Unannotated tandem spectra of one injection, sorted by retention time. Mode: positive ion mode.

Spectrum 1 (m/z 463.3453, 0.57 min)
mz	43.019	60.046	71.088	88.077	89.063	95.086	121.063	123.088	133.090	139.152	165.101	177.122	209.126	253.278	291.243	315.189	341.036	342.033	376.274	377.281	396.119	441.330	445.372	458.382
RelativeIntensity	2	23	3	100	3	2	3	2	4	2	3	2	2	2	4	7	2	2	26	2	2	2	2	2

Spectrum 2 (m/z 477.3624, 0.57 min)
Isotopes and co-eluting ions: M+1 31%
mz	43.018	60.046	102.095	376.274
RelativeIntensity	2	100	63	17

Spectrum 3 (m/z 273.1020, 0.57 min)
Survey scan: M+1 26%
mz	41.039	43.054	44.048	55.018	56.048	57.071	58.075	69.073	70.066	71.087	72.081	81.069	83.087	86.061	87.063	100.078	101.082	104.075	111.044	119.095	205.074	212.248	213.246	228.098	240.239	255.259	271.087	273.101
RelativeIntensity	2	4	2	2	2	4	2	2	2	4	2	2	2	12	5	15	9	2	2	2	2	2	7	2	3	64	3	100

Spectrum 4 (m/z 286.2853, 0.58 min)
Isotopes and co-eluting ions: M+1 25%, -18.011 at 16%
mz	41.038	43.055	44.051	57.070	58.069	62.061	70.067	71.086	72.085	81.036	85.102	86.063	88.079	97.072	100.078	104.074	109.105	111.047	118.091	135.115	140.035	160.126	226.261	255.259	268.271	273.108	273.273	286.283
RelativeIntensity	2	2	1	6	2	1	3	4	2	1	2	22	2	1	40	2	1	1	7	1	1	1	2	2	100	2	2	24

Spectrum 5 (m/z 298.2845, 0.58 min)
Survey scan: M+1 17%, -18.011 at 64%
mz	44.052	55.056	57.071	62.061	67.053	69.069	71.087	73.024	79.056	81.073	83.089	85.106	86.061	93.070	95.089	97.103	100.077	107.089	109.107	113.099	114.095	121.105	123.122	136.067	268.269	280.275	286.288	298.282
RelativeIntensity	45	22	22	96	30	37	30	15	15	30	30	15	30	15	37	22	52	22	30	15	30	30	15	22	100	22	37	30

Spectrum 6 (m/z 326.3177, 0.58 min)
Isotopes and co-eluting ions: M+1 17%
mz	41.039	44.050	45.035	55.056	57.070	59.050	62.062	67.057	69.072	71.089	79.059	81.071	83.085	93.073	95.089	97.103	98.060	107.090	109.099	111.123	121.105	135.123	161.136	308.309	309.289	326.317
RelativeIntensity	2	23	3	3	4	2	100	3	14	2	2	10	9	3	4	4	2	3	3	2	2	3	2	4	5	3

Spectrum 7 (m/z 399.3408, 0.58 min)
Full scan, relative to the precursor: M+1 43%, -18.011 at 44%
mz	69.073	93.072	95.085	109.104	119.089	120.091	121.105	141.073	145.104	153.008	157.107	169.069	177.135	181.076	185.132	191.113	197.067	217.103	225.178	231.081	257.104	261.031	273.099	274.112	355.086	363.319	381.121	381.327
RelativeIntensity	6	6	6	6	8	6	6	8	8	8	6	6	6	8	8	6	14	6	6	6	8	100	17	11	23	8	14	29

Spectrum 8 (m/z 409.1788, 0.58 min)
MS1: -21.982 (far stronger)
mz	57.072	89.062	119.089	127.115	159.824	164.097	187.118	197.132	201.176	207.121	209.137	218.148	224.152	227.110	229.166	229.288	236.161	239.190	251.167	252.183	289.118	291.248	292.216	308.210	374.257	392.269	399.261	409.181
RelativeIntensity	4	3	3	3	1	3	1	1	1	4	1	1	3	1	1	1	1	1	1	1	6	3	94	22	7	19	10	100

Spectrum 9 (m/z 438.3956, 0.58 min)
mz	69.035	89.063	91.055	107.090	111.044	117.076	119.090	129.058	133.090	135.084	147.068	239.153	281.144	378.286	415.230
RelativeIntensity	3	5	3	5	2	1	100	4	2	46	4	2	2	2	1

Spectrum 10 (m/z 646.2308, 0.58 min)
mz	45.034	89.062	117.096	133.092	159.116	177.115	197.104	221.147	227.909	231.119	232.099	233.980	239.153	245.108	262.087	293.228	304.079	316.356	327.852	338.063	376.275	391.037	435.079	438.215	479.108	523.149	585.186	629.201
RelativeIntensity	10	29	6	36	6	23	3	3	3	6	3	3	3	3	3	3	3	3	3	3	3	32	39	30	21	6	6	100

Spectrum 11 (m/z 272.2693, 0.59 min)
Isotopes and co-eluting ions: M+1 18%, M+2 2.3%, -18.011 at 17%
mz	41.039	43.054	57.070	58.066	70.068	71.088	72.083	85.104	86.061	100.078	104.071	118.089	212.243	230.255	254.259	272.268
RelativeIntensity	1	3	7	4	3	4	2	1	22	34	3	7	4	1	100	15

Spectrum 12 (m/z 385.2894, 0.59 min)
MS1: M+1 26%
mz	55.055	57.034	67.055	69.070	77.040	79.056	81.072	83.052	91.057	93.072	95.088	105.073	107.089	109.104	117.073	119.087	121.105	129.071	131.091	133.107	143.090	145.106	147.119	157.109	159.121	171.123	254.259	385.289
RelativeIntensity	19	19	100	16	15	79	58	8	77	82	40	45	31	10	24	33	20	12	29	23	11	24	11	8	11	7	31	16

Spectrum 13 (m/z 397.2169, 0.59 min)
mz	57.033	67.055	69.037	77.041	79.055	81.072	83.050	85.029	91.059	93.075	95.092	105.073	107.090	109.105	111.046	117.077	119.090	121.106	129.074	131.089	133.103	135.084	145.106	159.127	169.107	171.121	380.287	385.283
RelativeIntensity	3	8	3	4	9	7	4	3	9	11	4	4	4	3	4	4	100	3	4	8	4	3	5	4	7	4	9	9

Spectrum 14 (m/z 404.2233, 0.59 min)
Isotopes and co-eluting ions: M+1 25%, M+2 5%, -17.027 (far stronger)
mz	69.035	77.041	79.056	81.034	83.052	85.030	87.046	91.043	93.072	105.074	111.047	119.052	121.069	129.058	147.071
RelativeIntensity	10	1	1	1	2	2	1	1	5	100	4	2	53	8	5

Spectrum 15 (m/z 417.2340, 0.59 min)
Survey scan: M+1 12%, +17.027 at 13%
mz	69.035	77.041	85.032	87.044	91.057	92.060	93.072	103.058	105.074	111.049	119.090	120.092	121.069	129.057	134.071	135.086	147.068	273.236	381.340
RelativeIntensity	5	1	1	1	9	1	8	1	44	2	100	83	33	4	2	2	2	1	1

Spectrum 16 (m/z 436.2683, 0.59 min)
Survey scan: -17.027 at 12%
mz	69.034	83.050	85.030	91.057	107.087	111.050	119.090	120.091	121.103	126.024	129.062	133.071	135.086	147.071	269.232	281.151	293.242	302.188	311.247	376.275	415.219	436.264
RelativeIntensity	3	1	1	2	5	2	100	1	1	3	4	1	38	2	1	2	1	1	2	62	2	1

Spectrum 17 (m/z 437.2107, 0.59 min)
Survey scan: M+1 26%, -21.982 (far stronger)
mz	93.073	105.073	126.024	129.063	131.092	133.102	135.064	138.098	139.857	141.073	144.094	147.123	161.065	164.029	173.135	175.155	177.036	182.104	216.197	227.190	292.225	303.141	312.252	321.098	376.275	377.276	402.300	437.213
RelativeIntensity	1	1	3	1	1	1	1	1	1	1	1	1	1	1	1	1	1	1	1	1	1	1	2	1	23	29	1	100

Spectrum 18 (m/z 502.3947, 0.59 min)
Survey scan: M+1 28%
mz	45.036	57.070	71.087	85.102	87.048	88.075	89.061	119.086	121.068	127.153	133.089	147.083	165.098	177.117	191.115	209.124	221.149	227.133	247.218	253.146	271.165	273.224	291.243	315.195	335.265	359.221	437.213	485.367
RelativeIntensity	20	8	46	33	11	10	100	4	30	8	99	10	43	44	5	28	6	4	29	4	14	4	62	7	10	88	13	32

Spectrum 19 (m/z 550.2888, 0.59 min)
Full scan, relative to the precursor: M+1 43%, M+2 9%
mz	81.043	88.078	89.062	119.090	121.069	133.087	135.084	136.066	163.115	165.096	177.119	209.118	247.220	271.168	272.275	275.079	281.151	285.760	291.243	359.229	415.228	421.961	485.370	502.379
RelativeIntensity	1	1	5	10	1	7	1	100	1	2	2	2	2	1	1	1	2	1	4	7	1	1	2	1

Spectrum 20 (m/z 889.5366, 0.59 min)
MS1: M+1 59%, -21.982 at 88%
mz	136.062	385.294	390.320	407.268	487.230	503.709	505.252	871.535	886.748	889.542
RelativeIntensity	1	1	1	1	1	1	41	2	1	100

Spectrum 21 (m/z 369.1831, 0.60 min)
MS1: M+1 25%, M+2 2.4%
mz	57.034	61.029	69.034	71.048	77.048	79.056	81.036	83.049	85.028	86.064	91.056	93.072	97.030	99.045	103.053	105.073	111.050	119.056	121.067	130.069	131.087	143.088	155.089	157.107	182.104	185.105	261.028	275.051
RelativeIntensity	4	2	16	2	2	3	2	2	2	2	2	7	2	2	2	100	2	3	10	2	2	2	2	2	2	2	2	2

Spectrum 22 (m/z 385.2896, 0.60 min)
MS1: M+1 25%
mz	41.040	55.056	57.035	67.055	69.072	77.040	79.056	81.072	83.050	91.057	93.072	95.088	105.073	107.089	109.104	117.073	119.090	121.105	129.073	131.089	133.105	143.090	145.106	147.122	157.109	159.123	171.123	385.288
RelativeIntensity	7	17	18	100	15	18	99	63	5	96	96	42	65	36	13	30	40	17	14	41	22	10	20	11	6	11	5	17

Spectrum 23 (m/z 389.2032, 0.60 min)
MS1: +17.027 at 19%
mz	53.040	55.056	57.033	67.055	69.070	77.039	78.042	79.056	81.072	91.056	93.072	95.086	103.058	104.059	105.073	106.075	107.079	117.074	119.087	121.069	122.073	129.073	131.092	133.100	143.090	145.104	159.118	385.297
RelativeIntensity	2	2	1	7	1	3	1	12	7	8	11	4	1	1	100	44	10	4	6	3	1	2	6	4	1	6	1	3

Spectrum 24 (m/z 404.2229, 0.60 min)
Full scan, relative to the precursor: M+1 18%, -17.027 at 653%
mz	69.035	77.040	79.055	81.035	83.050	85.029	93.073	105.074	111.047	119.053	121.069	129.058	147.070
RelativeIntensity	8	1	1	1	2	2	4	100	4	1	54	6	5

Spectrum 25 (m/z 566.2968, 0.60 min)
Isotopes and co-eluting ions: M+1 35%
mz	69.035	93.070	105.073	111.047	120.084	121.067	129.057	147.071	163.079	180.109	267.133	387.194
RelativeIntensity	4	6	64	2	21	28	4	3	1	100	2	2

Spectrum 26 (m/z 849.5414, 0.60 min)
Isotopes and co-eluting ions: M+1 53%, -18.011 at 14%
mz	120.084	129.058	155.018	180.109	215.196	269.234	293.233	311.250	383.272	385.288	387.305	521.289	695.525	831.544	849.532
RelativeIntensity	2	2	1	11	1	1	3	6	1	100	3	3	1	3	35

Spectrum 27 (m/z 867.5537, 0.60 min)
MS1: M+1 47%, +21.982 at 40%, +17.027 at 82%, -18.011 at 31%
mz	269.236	293.237	311.250	385.291	695.532	849.540	867.560
RelativeIntensity	1	1	3	100	2	2	20

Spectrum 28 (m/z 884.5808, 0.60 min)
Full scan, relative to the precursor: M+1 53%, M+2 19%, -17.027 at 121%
mz	385.291	695.532	867.556
RelativeIntensity	100	1	3

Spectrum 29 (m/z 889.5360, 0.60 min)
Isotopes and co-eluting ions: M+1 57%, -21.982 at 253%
mz	385.288	386.290	389.313	390.320	407.267	505.255	871.534	889.537
RelativeIntensity	13	1	1	1	1	37	1	100

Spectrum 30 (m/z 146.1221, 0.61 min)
mz	41.040	43.055	44.051	56.051	57.058	69.072	86.099
RelativeIntensity	27	57	100	1	2	16	84

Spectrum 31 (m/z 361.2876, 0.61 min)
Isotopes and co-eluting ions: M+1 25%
mz	55.055	57.036	67.055	69.070	77.041	79.056	81.072	83.086	91.056	93.073	95.088	97.067	105.075	107.089	109.104	117.073	119.090	121.103	123.088	129.057	131.091	133.107	135.121	143.092	145.106	147.119	161.138	171.127
RelativeIntensity	29	40	97	34	17	88	93	9	100	78	56	9	38	46	27	25	52	33	9	37	11	30	16	9	12	16	13	13

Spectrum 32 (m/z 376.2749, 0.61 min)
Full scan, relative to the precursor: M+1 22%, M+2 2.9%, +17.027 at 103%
mz	57.070	79.055	125.074	126.060	209.137	210.113	218.141	274.196	275.184	292.216	293.189	302.195	358.263	376.274
RelativeIntensity	3	1	1	1	3	1	1	1	2	6	6	14	2	100

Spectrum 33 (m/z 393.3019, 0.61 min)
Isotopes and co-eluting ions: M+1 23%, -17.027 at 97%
mz	293.199	302.195	376.274
RelativeIntensity	1	2	100

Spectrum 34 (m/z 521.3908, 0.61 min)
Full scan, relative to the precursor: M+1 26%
mz	86.098	146.122	376.274
RelativeIntensity	3	10	100

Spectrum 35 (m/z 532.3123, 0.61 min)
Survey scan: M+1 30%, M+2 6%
mz	86.098	105.073	121.067	146.122	147.068	267.135	376.277	387.197
RelativeIntensity	26	24	7	100	1	2	9	2

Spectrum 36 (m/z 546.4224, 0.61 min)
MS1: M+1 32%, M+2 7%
mz	45.034	57.070	71.086	85.104	86.099	87.048	89.061	121.069	127.150	133.089	146.120	147.085	165.097	177.117	191.111	209.122	211.141	221.143	247.215	273.233	291.243	315.189	335.270	359.221	403.247	485.364	529.393	546.420
RelativeIntensity	16	5	25	18	6	8	83	13	10	100	16	5	26	46	9	21	6	8	26	7	61	8	18	11	55	5	49	10

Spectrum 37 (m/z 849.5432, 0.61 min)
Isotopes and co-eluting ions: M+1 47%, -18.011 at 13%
mz	89.063	95.089	129.055	133.090	135.118	145.106	155.012	159.120	165.099	177.115	209.124	215.187	221.145	247.215	269.241	291.243	293.240	311.245	359.221	383.277	384.111	385.291	387.305	403.247	521.292	529.390	831.535	849.553
RelativeIntensity	2	2	3	2	1	1	1	1	1	1	2	1	1	2	2	4	3	5	1	2	1	100	4	2	2	8	5	32

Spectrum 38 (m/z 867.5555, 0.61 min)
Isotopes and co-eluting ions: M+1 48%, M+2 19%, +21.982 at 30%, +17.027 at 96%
mz	293.230	311.252	385.288	695.532	849.548	867.556
RelativeIntensity	1	3	100	2	2	24

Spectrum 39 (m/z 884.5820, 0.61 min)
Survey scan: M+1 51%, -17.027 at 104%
mz	385.291	695.529	867.556
RelativeIntensity	100	1	3

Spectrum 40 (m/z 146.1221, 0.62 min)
mz	41.040	43.056	44.051	57.060	69.072	86.100	118.071
RelativeIntensity	20	40	100	2	26	96	2

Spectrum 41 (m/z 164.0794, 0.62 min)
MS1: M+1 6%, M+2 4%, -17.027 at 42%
mz	44.982	56.051	61.012	84.046	87.029	88.041	104.055	116.073
RelativeIntensity	1	60	100	4	5	7	3	1

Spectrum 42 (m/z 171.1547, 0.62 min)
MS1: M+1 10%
mz	46.066	55.055	56.050	59.051	61.011	65.040	69.045	69.975	71.061	72.045	77.037	81.071	83.087	84.052	87.031	88.044	89.073	91.060	95.082	96.045	99.045	104.056	110.022	111.097	112.091	116.076	129.149	171.154
RelativeIntensity	34	40	16	2	38	1	1	1	2	100	1	1	22	2	4	5	18	1	1	1	1	6	1	1	1	1	2	5

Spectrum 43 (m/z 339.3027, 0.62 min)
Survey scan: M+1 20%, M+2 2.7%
mz	41.040	43.055	55.056	57.033	67.056	69.072	71.087	79.055	81.072	83.087	85.104	93.073	95.086	97.105	101.062	107.089	109.104	111.120	121.105	123.119	125.099	135.120	139.117	149.136	153.132	163.149	247.251	339.301
RelativeIntensity	9	9	34	29	37	100	17	18	55	76	14	29	51	42	3	24	36	12	34	11	4	21	3	17	3	3	4	20

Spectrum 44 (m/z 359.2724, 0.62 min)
mz	41.037	55.055	57.035	67.056	69.070	71.088	79.056	81.072	83.087	91.057	93.072	95.089	97.103	105.072	107.089	109.102	111.121	117.073	119.085	121.101	129.058	131.089	133.102	135.121	145.108	149.139	157.107	339.301
RelativeIntensity	8	31	22	68	41	8	75	50	32	46	87	100	19	32	32	25	11	8	19	27	14	14	11	15	11	8	8	27

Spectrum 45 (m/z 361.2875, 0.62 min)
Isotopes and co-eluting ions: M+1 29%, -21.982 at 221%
mz	55.057	57.034	67.056	69.072	77.040	79.055	81.072	83.085	91.057	93.069	95.086	97.066	105.074	107.089	109.101	117.071	119.089	121.101	123.119	129.058	131.091	133.100	135.121	143.090	147.121	157.107	161.138	203.192
RelativeIntensity	17	38	80	43	8	98	100	8	83	81	85	14	41	42	16	18	52	29	8	32	24	29	14	8	23	14	10	10

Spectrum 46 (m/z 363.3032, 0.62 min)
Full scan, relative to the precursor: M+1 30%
mz	41.040	55.054	57.034	67.055	69.073	77.044	79.057	81.071	83.086	91.056	93.069	95.086	97.105	105.072	107.092	109.104	119.090	121.103	123.116	131.086	133.103	135.125	137.137	147.121	149.137	159.123	177.165	363.308
RelativeIntensity	7	19	14	93	30	7	20	98	14	37	34	100	10	16	18	50	17	37	28	7	15	11	9	9	15	9	9	52

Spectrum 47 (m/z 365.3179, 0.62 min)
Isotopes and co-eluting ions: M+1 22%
mz	41.040	55.058	57.035	67.054	69.070	79.055	81.072	83.089	85.104	91.059	93.072	95.088	97.106	99.083	105.071	107.087	109.104	119.089	121.105	123.117	125.098	126.024	133.102	147.122	163.146	177.167	291.277	363.300
RelativeIntensity	4	21	22	69	54	10	100	28	6	8	13	58	43	6	10	19	36	8	26	10	6	10	8	10	6	8	6	8

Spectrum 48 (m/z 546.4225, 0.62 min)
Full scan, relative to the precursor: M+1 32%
mz	45.034	57.071	71.089	85.104	87.044	89.061	119.089	121.067	127.149	131.075	132.108	133.089	147.087	165.094	177.120	209.124	221.149	247.213	253.157	273.231	291.246	315.189	335.270	359.229	403.250	485.360	529.396	546.423
RelativeIntensity	13	6	23	13	8	83	4	11	13	5	6	100	5	25	46	30	9	26	8	7	56	11	23	6	64	5	61	15

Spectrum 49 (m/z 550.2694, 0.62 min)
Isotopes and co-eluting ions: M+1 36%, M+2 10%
mz	56.054	61.011	104.055	105.072	116.074	121.069	133.092	136.067	147.049	164.081	177.118	291.243	403.255	529.412
RelativeIntensity	2	1	14	7	1	2	1	2	12	100	2	2	1	2

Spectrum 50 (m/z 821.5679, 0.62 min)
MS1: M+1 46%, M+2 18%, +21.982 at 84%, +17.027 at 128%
mz	164.077	293.235	311.247	339.304	385.288	649.547	821.563
RelativeIntensity	2	2	3	100	43	4	18

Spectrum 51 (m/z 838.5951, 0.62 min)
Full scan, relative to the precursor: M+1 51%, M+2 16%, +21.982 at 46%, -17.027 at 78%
mz	337.290	339.304	385.291	649.547	821.559
RelativeIntensity	1	100	65	2	4

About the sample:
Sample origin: Homo sapiens
Acquired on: ABI Sciex 6600 TripleTOF
Study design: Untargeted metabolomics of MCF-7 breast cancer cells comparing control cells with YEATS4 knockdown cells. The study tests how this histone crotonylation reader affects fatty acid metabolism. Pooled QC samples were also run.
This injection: genotype: wild type; material: breast cancer cells; strain: MCF-7; chromatography: Reversed phase; ACQUITY UPLC BEH Amide (100 x 2.1mm,1.7um)
Project: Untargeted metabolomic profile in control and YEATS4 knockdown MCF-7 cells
